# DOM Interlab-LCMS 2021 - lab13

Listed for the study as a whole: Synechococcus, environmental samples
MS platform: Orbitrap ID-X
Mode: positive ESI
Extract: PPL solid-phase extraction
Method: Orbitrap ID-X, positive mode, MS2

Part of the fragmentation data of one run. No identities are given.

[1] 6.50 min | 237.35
55.07 5
69.10 5
105.17 11
107.16 9
117.19 20
121.18 15
131.22 16
133.20 12
135.18 4
135.21 14
149.24 21
159.24 17
163.24 42
167.21 5
177.23 7
177.27 100
191.30 14
193.28 10
205.29 57
219.32 16
237.35 30

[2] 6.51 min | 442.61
173.54 24
329.43 25
329.46 26
347.46 43
361.49 40
361.52 27
375.48 40
379.51 44
389.51 42
389.55 49
393.51 45
407.54 100
407.57 73
425.57 67
425.60 42
442.61 42

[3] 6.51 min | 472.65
173.54 43
361.49 44
375.52 29
379.51 50
389.51 33
393.54 45
403.54 29
407.50 18
407.54 46
411.57 27
421.57 59
421.60 38
425.57 37
439.60 100
439.63 36
440.60 38
457.62 41
457.65 17

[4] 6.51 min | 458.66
319.43 30
347.46 42
365.49 44
375.48 25
375.52 24
379.51 55
393.51 63
393.54 32
397.54 41
407.54 55
407.57 53
411.54 44
425.57 100
425.60 71
426.57 25
443.59 30

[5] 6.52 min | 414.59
273.38 32
291.41 22
301.41 36
319.43 46
333.46 46
337.46 28
347.46 44
351.49 49
361.49 42
361.52 29
365.49 37
379.51 100
379.55 34
397.54 69
414.59 32
414.64 27
414.67 13

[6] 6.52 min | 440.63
299.42 20
327.45 26
345.48 32
359.51 37
373.50 27
377.50 19
377.53 30
387.53 44
391.53 34
405.52 34
405.56 100
405.59 22
423.55 31
423.59 74
440.59 29
440.63 52
440.66 74

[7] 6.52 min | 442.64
329.43 28
329.46 31
347.46 34
347.49 31
361.49 39
361.52 36
375.48 35
375.52 36
379.51 35
389.51 33
389.55 53
393.51 46
407.54 91
407.57 100
425.57 64
425.60 55

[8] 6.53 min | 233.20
55.07 5
117.19 10
120.15 4
145.24 20
159.24 17
159.27 21
171.25 10
173.12 15
173.24 31
173.27 29
173.54 35
187.30 14
191.15 9
201.15 100
215.28 16
233.21 47
233.31 44
233.32 61
233.35 34
233.36 16
233.38 12
233.40 30

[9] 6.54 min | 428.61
289.39 24
303.42 23
317.42 29
335.44 48
349.47 39
353.47 23
363.47 43
363.50 22
367.50 39
377.50 40
377.53 36
381.50 44
395.53 100
395.56 55
413.55 61
413.59 24

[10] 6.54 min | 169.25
55.07 11
57.09 7
67.12 10
79.13 6
81.15 28
83.13 6
91.14 5
93.16 5
95.14 12
95.18 46
99.18 5
105.17 4
109.17 18
123.20 33
137.20 5
141.23 100
169.25 15

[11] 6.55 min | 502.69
375.48 34
389.51 39
407.54 38
417.53 40
421.57 45
421.60 31
431.60 31
435.56 47
435.60 35
439.59 41
449.59 62
449.63 66
453.59 47
467.62 100
467.65 69
468.62 55
468.66 35
485.65 38
485.68 23
502.71 23
502.75 39
502.78 27

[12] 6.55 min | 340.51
74.10 12
80.13 15
95.18 29
133.23 12
161.26 13
166.25 11
175.29 30
202.32 20
203.31 28
207.34 17
234.38 16
262.40 17
280.43 10
294.46 64
295.47 10
340.51 100
340.59 11

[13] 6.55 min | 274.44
101.16 42
111.15 28
111.19 44
113.17 100
147.26 19
151.26 27
169.29 25
175.29 35
193.31 90
203.31 20
211.34 45
221.34 57
239.36 98
257.39 53
274.45 16
274.49 22

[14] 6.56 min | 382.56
127.16 45
199.24 100
217.27 54
259.35 30
263.31 35
287.38 31
287.41 36
299.32 79
301.44 48
305.40 33
317.35 31
319.43 37
319.47 39
329.46 40
347.46 37
347.49 86
350.47 32
365.49 61
365.52 86
382.53 54
382.56 58
382.60 34

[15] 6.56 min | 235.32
101.16 2
206.29 15
207.30 21
235.29 1
235.30 1
235.32 100
235.37 1

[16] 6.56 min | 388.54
247.34 9
265.37 7
275.36 9
293.39 11
307.42 10
311.42 8
321.42 9
325.45 10
335.44 7
335.48 8
339.44 9
353.47 24
353.51 11
371.50 8
388.60 11
388.63 100
388.67 3

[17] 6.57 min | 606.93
87.13 39
89.15 13
103.14 52
103.18 4
117.17 100
118.17 5
120.20 4
131.20 4
133.22 13
147.21 5
161.24 13
163.26 3
173.54 5
173.55 9
177.29 4
191.28 5
235.35 5
571.75 4
589.89 5
589.93 4
606.93 34

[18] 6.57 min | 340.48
74.10 9
80.13 9
95.18 23
119.20 9
133.23 10
161.26 11
175.29 28
202.32 15
203.31 24
207.34 13
230.35 9
234.38 11
262.40 14
294.46 63
308.45 12
340.51 100
340.59 18

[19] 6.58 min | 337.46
74.10 14
80.13 18
95.18 42
119.20 16
133.23 20
161.26 22
175.29 46
202.32 29
203.31 48
207.34 26
233.35 18
234.38 22
235.37 15
262.40 25
294.46 100
308.42 21
308.45 19

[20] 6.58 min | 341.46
95.18 15
133.23 14
161.26 14
175.28 18
176.29 18
203.31 17
263.39 14
279.40 19
281.39 17
295.47 50
307.42 19
310.44 22
324.47 16
325.45 32
341.52 100
341.59 17

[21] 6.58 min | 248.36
101.16 26
111.15 5
111.15 100
111.19 22
135.21 33
139.18 20
143.21 41
153.24 27
161.24 39
163.24 24
171.23 77
181.27 32
199.29 34
231.32 30
248.34 30
248.37 35
248.41 34
248.45 30

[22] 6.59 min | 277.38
69.14 26
143.23 18
189.28 22
217.30 30
217.34 24
231.33 21
231.37 18
232.35 38
232.36 17
249.39 17
260.39 33
277.38 27
277.39 18
277.41 100
277.43 29
277.47 36

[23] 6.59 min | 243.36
55.07 9
95.14 10
105.17 10
109.17 7
111.15 12
115.15 4
119.20 13
123.20 15
137.23 11
147.23 45
151.23 42
165.25 100
169.25 36
175.25 13
183.28 29
193.28 68
211.31 67
243.38 7

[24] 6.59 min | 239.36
55.07 9
105.17 23
109.17 24
119.20 22
123.17 8
125.18 24
133.23 31
161.26 47
163.24 21
175.29 38
179.25 22
179.28 69
193.31 31
203.31 45
207.28 20
221.34 100
239.34 25
239.36 42

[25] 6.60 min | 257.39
55.07 16
93.16 41
109.17 40
113.17 42
123.17 35
133.23 69
137.20 94
147.19 13
161.26 43
165.22 66
175.29 81
179.25 38
179.28 58
193.24 46
193.31 96
197.28 68
203.31 74
221.34 100
225.30 56
239.36 67

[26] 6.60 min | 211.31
55.07 18
83.13 15
91.14 11
95.14 17
105.17 13
111.15 25
119.20 18
123.20 13
137.23 11
147.23 38
151.23 32
165.25 100
169.25 10
175.25 10
183.28 11
193.28 60
211.31 18

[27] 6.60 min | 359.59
107.19 16
133.23 18
135.21 19
149.24 21
161.26 21
164.27 15
196.33 13
205.34 55
247.34 14
265.37 14
293.39 13
298.50 40
311.42 14
325.45 31
343.48 16
359.59 100

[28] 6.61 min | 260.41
111.15 8
119.20 6
137.23 4
147.23 20
151.23 12
165.25 58
168.24 5
169.25 8
175.25 10
183.28 24
193.28 47
211.31 100
229.33 4
243.36 4
260.42 6
260.46 9

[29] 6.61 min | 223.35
81.11 24
93.16 19
95.14 60
109.17 100
114.08 29
123.20 13
132.10 14
135.21 25
142.10 8
149.24 15
151.22 76
160.13 10
163.24 26
163.27 28
165.25 74
177.27 13
183.17 7
195.29 21
205.33 30
223.32 17
223.35 30
223.40 14

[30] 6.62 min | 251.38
59.11 100
123.20 26
125.18 30
135.18 12
149.21 21
149.24 26
163.24 28
163.27 21
173.27 33
177.23 12
177.27 20
187.30 26
191.26 32
191.30 32
205.33 34
233.35 33
251.30 17
251.34 28
251.38 48

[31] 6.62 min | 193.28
55.07 14
59.11 25
91.14 25
95.14 23
105.17 36
108.07 9
109.17 14
119.20 27
123.20 16
133.20 23
133.23 26
146.81 4
146.84 4
146.85 5
147.23 42
147.26 16
151.23 14
165.25 62
175.25 17
193.24 7
193.28 100
193.31 23

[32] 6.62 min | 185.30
55.07 5
57.09 100
67.12 5
79.13 19
81.15 7
83.13 5
91.14 5
93.16 34
95.14 14
105.17 21
107.19 49
111.19 8
121.22 27
131.22 9
139.25 4
149.24 64
167.27 46

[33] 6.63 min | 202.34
57.09 47
79.13 9
93.16 16
95.14 7
105.17 12
107.19 31
111.19 4
121.22 18
124.21 4
131.22 6
149.24 70
167.27 100
185.30 48
202.32 3

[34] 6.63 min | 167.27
55.07 3
57.09 17
67.12 3
79.13 13
91.14 4
93.16 12
95.14 11
105.17 9
107.16 100
107.19 25
109.17 4
121.22 9
131.22 4
149.24 21
167.24 5
167.27 11

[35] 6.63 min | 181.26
55.07 26
67.12 37
79.13 36
91.14 33
93.16 67
99.08 11
107.19 42
111.19 26
117.09 40
121.19 61
121.22 47
123.17 15
123.20 26
135.21 77
139.21 65
140.13 23
153.24 84
163.24 100
173.55 26
181.23 12
181.27 62
181.30 26

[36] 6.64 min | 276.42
69.14 6
107.16 17
116.19 4
139.21 4
153.21 9
167.24 100
171.27 6
172.30 3
208.32 5
227.32 24
241.35 18
276.45 5
276.47 4

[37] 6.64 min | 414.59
273.38 25
291.41 23
301.41 36
305.40 23
319.43 53
333.46 45
337.46 32
347.46 46
351.49 47
361.49 43
361.52 34
365.48 42
379.51 100
379.55 47
397.54 79
414.59 33
414.67 16

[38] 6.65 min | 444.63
117.17 100
303.42 18
331.45 25
349.47 31
359.47 16
363.50 26
367.50 16
377.50 32
381.53 26
391.53 34
391.56 19
395.52 26
409.55 69
409.59 22
410.56 15
427.58 40
444.68 22
444.71 8

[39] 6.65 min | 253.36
105.17 12
109.17 8
119.20 11
126.14 4
133.20 9
133.23 12
137.16 8
139.18 4
147.23 14
165.22 8
165.25 9
175.25 20
177.27 11
193.28 37
207.31 17
211.31 100
221.30 22
235.37 10
253.36 50

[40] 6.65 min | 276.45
69.14 5
107.16 18
111.15 3
111.19 6
116.19 3
125.22 5
153.21 9
153.24 6
167.24 100
168.24 4
171.27 14
208.32 3
227.32 23
241.35 23
276.45 4
276.47 6

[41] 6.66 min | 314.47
109.17 15
149.21 32
177.27 15
191.30 16
205.25 8
211.31 19
219.32 25
233.35 27
237.35 22
251.38 30
253.36 28
261.37 35
265.37 19
279.40 59
297.43 60
314.47 18
314.52 100

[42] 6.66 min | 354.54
88.13 25
95.18 30
217.30 17
231.33 16
275.30 9
277.38 18
291.41 19
305.40 18
308.49 86
319.43 22
319.47 25
322.45 23
337.46 40
337.50 23
354.51 25
354.54 100
354.58 31

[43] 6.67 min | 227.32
60.12 7
97.16 3
107.16 81
121.22 4
123.20 3
139.21 5
149.24 5
153.21 32
163.27 5
167.24 100
167.27 4
191.30 10
209.32 6

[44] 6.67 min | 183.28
55.07 11
55.11 7
67.12 19
79.13 8
81.15 29
91.14 10
95.14 8
95.18 93
105.17 65
109.17 43
114.08 15
123.17 3
123.20 100
123.24 10
141.23 7
142.26 15
151.22 37
165.25 14
183.28 30

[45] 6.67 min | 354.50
95.18 23
138.23 16
231.33 17
247.27 11
259.35 16
275.30 17
277.38 21
291.41 21
308.49 66
319.43 26
319.47 31
322.45 25
323.35 14
336.48 20
337.46 37
337.50 28
354.51 31
354.54 100
354.59 63

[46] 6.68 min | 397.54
257.37 27
259.35 22
275.40 23
285.39 22
299.42 24
303.42 27
317.45 37
331.45 27
335.48 38
345.48 42
363.50 100
380.51 28
380.55 32
381.50 24
381.53 83
397.63 28

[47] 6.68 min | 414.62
273.38 28
291.41 25
301.41 30
319.43 50
333.46 43
337.46 35
347.46 38
351.49 50
361.49 43
361.52 31
365.49 50
379.51 100
379.55 53
397.54 71
397.58 29
414.59 27
414.68 12
414.71 60

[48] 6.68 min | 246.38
81.15 23
85.15 10
107.19 19
109.17 100
111.15 10
123.20 21
123.24 28
135.21 39
165.29 16
169.25 89
175.29 17
183.32 16
193.31 55
211.34 17
229.33 10
229.37 10

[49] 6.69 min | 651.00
87.13 36
89.15 18
103.14 57
103.18 3
117.17 100
118.17 5
131.20 3
133.22 16
147.21 6
161.24 16
173.54 7
177.29 6
191.28 3
235.35 5
270.40 4
632.95 7
633.86 3
633.96 9
634.85 3
650.90 7
651.01 36

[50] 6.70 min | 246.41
81.15 23
85.15 13
107.19 22
109.17 100
123.20 22
123.24 30
135.21 47
165.29 17
169.25 91
175.29 17
183.32 18
193.31 64
211.34 19
229.33 11
229.37 11
246.47 10

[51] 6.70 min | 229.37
81.15 35
85.15 11
107.19 21
109.17 100
109.21 10
111.15 10
123.20 25
123.24 21
125.22 9
127.20 8
135.21 27
165.29 10
169.25 40
175.28 9
193.31 17
215.26 7
229.28 3
229.40 18

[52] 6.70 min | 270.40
136.21 19
152.26 4
154.24 12
164.23 4
173.54 5
180.28 18
193.28 4
196.29 100
210.32 19
238.34 12
270.40 27
270.45 3

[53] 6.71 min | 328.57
98.19 4
170.29 10
215.38 5
236.43 8
251.34 5
254.46 10
265.37 4
275.40 4
279.36 5
293.43 7
296.41 6
311.42 5
311.46 7
328.46 4
328.55 47
328.57 100

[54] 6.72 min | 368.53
217.30 37
229.35 36
231.33 47
245.36 33
275.40 33
289.43 54
291.41 39
307.42 38
307.46 49
317.45 44
335.44 66
335.48 100
338.46 33
352.49 48
353.47 60
353.51 86

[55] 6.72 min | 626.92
110.17 4
124.20 12
125.18 13
142.23 22
184.28 100
185.28 10
216.34 8
591.80 3

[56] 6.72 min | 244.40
91.14 3
109.17 4
121.22 8
145.25 13
149.24 11
152.29 16
163.27 20
170.32 26
173.27 4
181.30 8
191.30 31
209.32 100
212.39 6
227.35 33
244.41 7
244.45 6

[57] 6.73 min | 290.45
111.15 13
121.18 25
149.24 15
163.24 32
177.27 44
181.27 56
195.29 46
205.29 22
223.32 73
227.35 10
231.29 4
237.35 100
255.38 27
290.43 16
290.46 17
290.50 88
290.54 15

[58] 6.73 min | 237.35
55.07 7
95.14 20
111.15 32
115.15 8
119.20 100
121.18 34
131.22 20
135.18 8
135.21 22
149.24 28
163.20 8
163.24 74
163.27 23
177.21 11
177.23 13
177.27 76
191.30 29
195.29 21
205.29 32
219.32 33
237.35 59
237.38 29

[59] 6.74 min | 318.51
70.13 6
82.15 15
101.16 28
105.14 5
114.20 55
150.24 7
196.33 88
197.33 8
200.33 10
223.32 6
269.37 6
283.40 6
300.48 10
318.45 7
318.49 64
318.52 20
318.56 100

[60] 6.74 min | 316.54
82.15 14
101.16 23
105.14 5
114.20 48
181.27 7
196.33 100
200.33 11
214.37 8
215.38 17
229.41 9
230.41 46
251.34 10
255.38 9
269.37 9
283.40 11
300.48 9
301.43 7
